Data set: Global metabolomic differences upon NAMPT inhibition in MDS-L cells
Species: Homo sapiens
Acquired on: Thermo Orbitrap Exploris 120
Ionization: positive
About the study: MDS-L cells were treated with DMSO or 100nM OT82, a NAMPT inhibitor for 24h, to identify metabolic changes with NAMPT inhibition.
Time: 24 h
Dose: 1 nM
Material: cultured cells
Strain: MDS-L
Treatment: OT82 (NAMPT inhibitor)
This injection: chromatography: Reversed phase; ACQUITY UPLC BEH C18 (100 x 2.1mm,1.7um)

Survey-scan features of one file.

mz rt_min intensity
556.643 0.66 9.0e5
444.720 0.66 8.0e5
398.741 0.66 7.6e5
386.761 0.66 7.4e5
502.678 0.66 7.2e5
496.687 0.66 7.0e5
616.599 0.66 7.0e5
560.637 0.66 6.7e5
456.700 0.66 6.6e5
614.602 0.66 5.8e5
400.738 0.66 5.4e5
458.697 0.66 5.2e5
80.948 0.67 3.0e7
82.945 0.67 1.1e7
96.922 0.67 4.2e6
175.119 0.67 2.1e6
98.919 0.67 1.4e6
256.821 0.67 1.3e7
254.824 0.67 9.9e6
314.779 0.67 7.6e6
372.738 0.67 6.7e6
258.818 0.67 6.0e6
430.697 0.67 5.6e6
432.694 0.67 5.3e6
374.735 0.67 5.3e6
280.847 0.67 5.2e6
316.776 0.67 5.1e6
196.865 0.67 4.8e6
312.782 0.67 4.7e6
198.862 0.67 4.6e6
138.907 0.67 4.2e6
490.653 0.67 3.6e6
488.656 0.67 3.5e6
370.741 0.67 3.5e6
282.844 0.67 3.2e6
434.691 0.67 3.1e6
338.806 0.67 3.1e6
340.803 0.67 3.0e6
140.904 0.67 2.7e6
398.762 0.67 2.7e6
456.720 0.67 2.6e6
492.650 0.67 2.5e6
548.611 0.67 2.5e6
428.700 0.67 2.5e6
376.732 0.67 2.4e6
606.570 0.67 2.2e6
396.765 0.67 2.1e6
546.614 0.67 2.0e6
608.567 0.67 1.9e6
388.712 0.67 1.8e6
550.608 0.67 1.8e6
514.679 0.67 1.8e6
458.717 0.67 1.8e6
272.795 0.67 1.8e6
200.859 0.67 1.6e6
446.671 0.67 1.5e6
516.676 0.67 1.5e6
454.723 0.67 1.5e6
318.774 0.67 1.4e6
604.573 0.67 1.4e6
390.709 0.67 1.4e6
448.668 0.67 1.4e6
572.638 0.67 1.3e6
486.658 0.67 1.3e6
260.815 0.67 1.3e6
664.529 0.67 1.3e6
506.626 0.67 1.2e6
782.443 0.67 1.2e6
666.526 0.67 1.2e6
574.635 0.67 1.2e6
330.753 0.67 1.2e6
270.798 0.67 1.2e6
400.759 0.67 1.2e6
632.593 0.67 1.1e6
494.647 0.67 9.8e5
342.800 0.67 9.8e5
504.630 0.67 9.7e5
780.446 0.67 9.6e5
784.440 0.67 9.5e5
296.821 0.67 9.4e5
610.564 0.67 9.3e5
512.682 0.67 9.2e5
630.596 0.67 9.1e5
386.715 0.67 8.7e5
328.756 0.67 8.6e5
564.585 0.67 8.5e5
274.792 0.67 8.4e5
552.605 0.67 8.1e5
436.688 0.67 8.1e5
450.665 0.67 8.1e5
622.544 0.67 7.9e5
508.624 0.67 7.9e5
668.523 0.67 7.8e5
690.552 0.67 7.8e5
332.751 0.67 7.7e5
356.777 0.67 7.4e5
724.484 0.67 7.2e5
434.738 0.67 7.1e5
624.541 0.67 7.0e5
544.617 0.67 6.9e5
722.487 0.67 6.9e5
354.780 0.67 6.7e5
570.641 0.67 6.7e5
414.736 0.67 6.6e5
472.694 0.67 6.6e5
662.531 0.67 6.6e5
688.555 0.67 6.3e5
412.738 0.67 6.2e5
798.417 0.67 6.1e5
518.673 0.67 6.1e5
634.591 0.67 5.9e5
566.582 0.67 5.9e5
576.632 0.67 5.9e5
562.588 0.67 5.8e5
786.437 0.67 5.7e5
692.549 0.67 5.7e5
530.653 0.67 5.6e5
726.481 0.67 5.6e5
444.674 0.67 5.6e5
298.818 0.67 5.5e5
392.706 0.67 5.5e5
796.420 0.67 5.3e5
378.729 0.67 5.2e5
680.502 0.67 5.2e5
778.448 0.67 5.1e5
620.547 0.67 5.1e5
682.500 0.67 5.1e5
104.107 0.68 5.1e7
184.073 0.68 8.2e6
148.060 0.68 2.1e6
258.865 0.68 1.3e6
260.862 0.68 8.8e5
147.076 0.68 7.6e5
192.024 0.68 6.5e5
376.780 0.68 5.5e5
214.006 0.68 5.4e5
265.112 0.68 5.2e5
284.841 0.68 5.1e5
203.053 0.68 1.6e6
116.071 0.69 1.7e7
132.077 0.69 7.7e6
162.112 0.69 3.1e6
74.060 0.69 2.3e6
114.066 0.69 6.3e5
308.091 0.69 8.2e6
330.073 0.69 4.2e6
118.086 0.69 3.3e6
307.083 0.69 1.8e6
374.037 0.69 1.6e6
182.081 0.69 1.4e6
192.159 0.69 1.3e6
348.070 0.69 1.0e6
102.128 0.69 9.2e5
202.180 0.69 7.5e5
146.118 0.69 7.5e5
431.996 0.69 5.4e5
370.052 0.69 5.1e5
178.993 0.69 5.1e5
132.102 0.70 1.1e7
204.123 0.70 5.3e6
173.078 0.70 2.7e6
352.055 0.70 2.5e6
170.081 0.70 2.1e6
130.050 0.70 2.1e6
86.097 0.70 1.6e6
166.086 0.70 1.2e6
218.139 0.70 9.7e5
150.058 0.70 9.5e5
232.154 0.70 7.6e5
194.118 0.70 7.2e5
241.155 0.70 6.9e5
167.079 0.70 6.6e5
220.019 0.70 5.9e5
123.055 0.70 5.4e5
148.043 0.70 5.3e5
142.948 0.70 1.1e7
222.889 0.70 7.0e6
217.105 0.70 4.3e6
180.904 0.70 2.4e6
342.848 0.70 2.3e6
224.886 0.70 2.3e6
284.889 0.70 2.1e6
261.131 0.70 1.7e6
79.021 0.70 1.4e6
382.866 0.70 1.1e6
130.159 0.70 1.0e6
238.863 0.70 1.0e6
400.806 0.70 9.9e5
203.008 0.70 5.2e5
98.984 0.71 1.8e7
262.907 0.71 4.8e6
320.866 0.71 1.6e6
404.848 0.71 8.1e5
344.845 0.71 7.6e5
402.803 0.71 6.9e5
458.765 0.71 6.0e5
158.922 0.71 5.9e5
100.076 0.71 5.7e5
460.762 0.71 5.5e5
322.863 0.71 5.3e5
74.096 0.71 9.8e5
96.922 0.76 1.0e6
382.866 0.80 9.1e5
308.091 0.81 2.3e6
330.073 0.81 7.8e5
79.021 0.81 1.0e6
130.050 0.83 6.6e5
172.956 0.84 2.1e6
308.091 0.89 1.7e6
307.083 0.89 1.2e6
193.930 0.92 1.1e6
130.050 0.92 7.4e5
234.957 0.92 6.0e5
182.081 0.92 5.9e5
211.941 0.93 5.5e5
172.977 0.94 1.8e6
86.097 0.97 9.9e5
172.956 0.98 1.2e6
404.236 1.00 6.4e5
132.102 1.01 5.8e6
403.233 1.03 2.8e6
99.014 1.05 1.2e6
100.011 1.08 5.1e5
99.014 1.15 1.3e6
90.009 1.15 7.3e5
89.507 1.15 1.0e7
154.990 1.15 1.4e6
77.999 1.15 9.1e5
81.521 1.15 8.2e5
118.528 1.20 7.9e5
176.972 1.30 6.1e5
87.004 1.32 1.2e6
119.086 1.34 5.3e5
88.509 1.36 7.2e5
182.985 1.36 2.9e6
90.526 1.36 2.0e6
82.537 1.37 6.9e5
98.512 1.38 1.9e7
141.959 1.38 3.0e6
159.969 1.38 1.3e6
97.515 1.39 1.2e6
113.964 1.41 3.1e6
131.974 1.42 7.9e5
79.018 1.44 5.4e5
166.086 1.44 1.4e6
158.961 1.46 3.0e6
145.050 1.59 5.4e5
186.956 1.72 9.7e5
220.118 1.72 5.9e5
710.078 1.75 1.1e6
709.935 1.75 9.7e5
710.222 1.75 8.0e5
712.507 1.75 7.3e5
828.090 1.75 7.2e5
709.792 1.75 6.9e5
710.365 1.75 5.2e5
712.650 1.75 5.2e5
712.220 1.75 9.4e5
712.363 1.75 8.0e5
712.077 1.75 7.2e5
830.756 1.75 6.9e5
830.589 1.75 5.2e5
239.149 1.76 1.3e6
261.131 1.76 9.4e5
205.097 1.77 4.3e6
188.071 1.77 3.7e6
425.215 1.77 5.1e5
300.202 1.78 7.0e5
283.175 1.78 5.1e5
130.159 1.78 8.9e5
102.034 1.78 5.6e5
227.175 1.79 1.9e6
249.157 1.79 1.2e6
344.228 1.79 6.3e5
714.727 1.79 1.4e6
714.644 1.79 1.2e6
779.611 1.79 1.2e6
714.560 1.79 1.0e6
779.520 1.79 9.7e5
779.702 1.79 9.6e5
779.429 1.79 7.8e5
857.471 1.79 7.6e5
388.254 1.79 7.1e5
779.793 1.79 6.8e5
659.826 1.79 6.7e5
857.270 1.79 6.4e5
779.884 1.79 6.0e5
659.903 1.79 6.0e5
659.748 1.79 5.6e5
659.980 1.79 5.0e5
857.371 1.80 7.9e5
714.476 1.80 6.6e5
779.337 1.80 5.8e5
857.672 1.80 5.1e5
288.069 1.81 1.0e6
721.289 1.81 8.4e5
721.338 1.81 7.7e5
241.204 1.82 3.1e6
721.242 1.82 7.4e5
721.383 1.82 7.4e5
688.504 1.82 7.1e5
757.354 1.82 6.7e5
757.304 1.82 5.7e5
688.413 1.82 5.5e5
340.259 1.82 2.3e6
362.241 1.82 1.6e6
757.253 1.82 7.9e5
227.175 1.82 6.1e5
688.549 1.82 5.7e5
658.742 1.82 5.4e5
841.168 1.82 5.1e5
453.344 1.83 1.6e6
475.326 1.83 1.4e6
283.717 1.83 6.9e5
841.444 1.83 6.3e5
721.145 1.83 6.2e5
834.444 1.83 5.7e5
721.194 1.83 5.6e5
588.410 1.83 5.6e5
757.152 1.83 5.5e5
110.522 1.83 5.4e5
757.104 1.83 6.6e5
158.961 1.83 6.1e5
180.065 1.84 1.3e6
99.512 1.84 3.4e6
404.236 1.84 6.1e5
329.160 1.84 5.4e5
342.264 1.85 4.2e6
99.014 1.85 7.0e5
113.964 1.85 2.7e6
141.959 1.85 1.1e6
102.034 1.85 7.4e5
255.120 1.85 6.9e5
403.233 1.86 2.9e6
240.181 1.86 5.2e5
309.127 1.88 9.1e5
99.014 1.88 7.1e5
353.117 1.88 8.1e6
273.167 1.89 7.1e5
131.974 1.89 5.1e5
114.073 1.89 5.5e5
154.990 1.90 2.8e6
246.243 1.90 1.7e6
110.522 1.90 1.2e6
115.964 1.90 7.4e5
115.076 1.90 1.0e6
202.217 1.90 6.7e5
269.136 1.90 6.6e5
339.142 1.91 1.5e6
425.215 1.91 9.2e5
110.020 1.93 1.4e7
111.020 1.93 1.2e7
111.522 1.93 1.0e6
184.986 1.93 9.6e5
109.023 1.93 9.1e5
112.018 1.93 4.5e6
185.115 1.93 1.9e6
109.101 1.93 1.4e6
90.507 1.93 1.3e6
100.510 1.93 1.3e6
163.133 1.93 5.2e5
223.988 1.94 5.5e5
127.112 1.94 5.4e5
156.991 1.94 7.6e5
113.017 1.94 6.7e5
131.534 1.95 1.2e6
251.162 1.95 5.1e5
139.988 1.96 6.0e5
183.078 1.97 1.2e6
274.274 1.97 7.2e6
230.248 1.97 3.0e6
335.106 1.98 9.5e6
160.043 1.98 6.5e6
176.071 1.98 4.4e6
357.088 1.98 3.6e6
290.269 1.98 1.5e6
215.530 1.98 1.4e6
236.043 1.98 1.0e6
216.530 1.98 5.4e5
186.222 1.98 9.5e5
288.253 1.98 9.4e5
272.258 1.98 8.1e5
226.180 1.99 1.9e6
244.191 1.99 1.6e6
367.173 1.99 1.4e6
266.173 1.99 1.1e6
427.267 1.99 2.2e6
288.290 2.00 5.3e5
703.575 2.02 3.3e6
279.039 2.02 8.3e5
399.764 2.02 5.1e5
99.081 2.03 7.8e5
302.305 2.05 7.8e5
295.227 2.05 5.9e5
299.110 2.05 5.4e5
353.230 2.05 1.3e6
331.248 2.05 1.2e6
734.571 2.05 8.2e5
343.295 2.05 7.9e5
365.278 2.05 6.9e5
